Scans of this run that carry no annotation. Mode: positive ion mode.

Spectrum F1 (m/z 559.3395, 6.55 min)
strong (>30%): 159.114 161.131 166.087 188.066 227.184 243.172 339.269 397.271 504.342 505.347 522.356 540.377 541.376 559.342
medium (5-30%): 516.316

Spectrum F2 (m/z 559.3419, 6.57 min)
strong (>30%): 105.070 120.081 121.082 166.086 188.069 229.155 243.207 321.254 322.265 339.264 340.268 397.272 504.343 505.350 522.356 523.359 540.362 542.283
medium (5-30%): 159.118 544.349 556.430

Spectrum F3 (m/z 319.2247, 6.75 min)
strong (>30%): 319.224
medium (5-30%): 120.081 166.086
weak (<5%): 121.084

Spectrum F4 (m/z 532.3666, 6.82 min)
strong (>30%): 201.067 532.365
medium (5-30%): 243.092 260.117 512.254

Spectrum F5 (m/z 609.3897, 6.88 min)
strong (>30%): 315.130 317.144 319.142 335.155 607.389 609.385
medium (5-30%): 147.112 151.073 153.126 155.105 217.193 251.203 299.134 318.141 320.141 321.140 333.138 335.253 337.154 337.230 337.271 338.144 339.153 353.167 413.333 589.378 591.367 592.378

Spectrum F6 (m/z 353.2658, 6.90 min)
strong (>30%): 353.265
medium (5-30%): 351.248

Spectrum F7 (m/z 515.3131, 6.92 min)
strong (>30%): 104.107 146.982 313.277 459.247 515.313
medium (5-30%): 364.024 415.223 460.250 478.341 513.344

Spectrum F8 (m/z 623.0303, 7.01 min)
strong (>30%): 267.938 393.971 475.996 477.989 540.006 623.032
medium (5-30%): 103.003 228.971 269.935 285.953 287.946 288.930 290.933 331.953 333.949 350.945 351.959 353.949 391.974 396.947 411.979 413.978 415.976 455.985 494.001 539.180 541.010 558.015

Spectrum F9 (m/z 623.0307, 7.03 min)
strong (>30%): 477.991 540.006 623.031
medium (5-30%): 125.994 186.966 206.970 250.911 269.940 270.977 274.929 287.946 289.945 290.925 291.941 309.954 329.956 331.955 351.960 352.943 353.958 373.961 393.971 413.975 415.972 455.989 475.993 558.019 621.360

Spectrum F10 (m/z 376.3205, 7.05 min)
strong (>30%): 149.059 376.321
medium (5-30%): 123.040 131.049 137.065 145.064 146.068 150.063 151.074 159.078 163.075 177.090 291.287
weak (<5%): 103.052 131.089 133.061 301.177 317.139 358.273 359.294

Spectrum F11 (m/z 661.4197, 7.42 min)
strong (>30%): 343.161 345.158 361.172 363.169 365.169
medium (5-30%): 279.233 344.163 346.159 347.157 362.174 364.170 366.168 659.422
weak (<5%): 135.115 137.093 151.146 229.155 243.211 277.214 280.234 289.090 341.145 344.253 348.160 561.399 661.427

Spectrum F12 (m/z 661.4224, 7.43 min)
strong (>30%): 229.154 343.161 361.173 363.170 365.168
medium (5-30%): 221.137 230.158 267.054 279.230 280.232 321.240 325.155 341.140 344.161 344.255 345.158 346.160 347.158 348.161 359.156 362.177 364.170 389.195 659.421
weak (<5%): 323.133

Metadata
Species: Homo sapiens
MS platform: maXis
Study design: Fecal samples from people with cystic fibrosis were profiled by LC-MS for GNPS analysis.
Material: feces
Clinical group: cystic fibrosis
Project: CF Fecal study
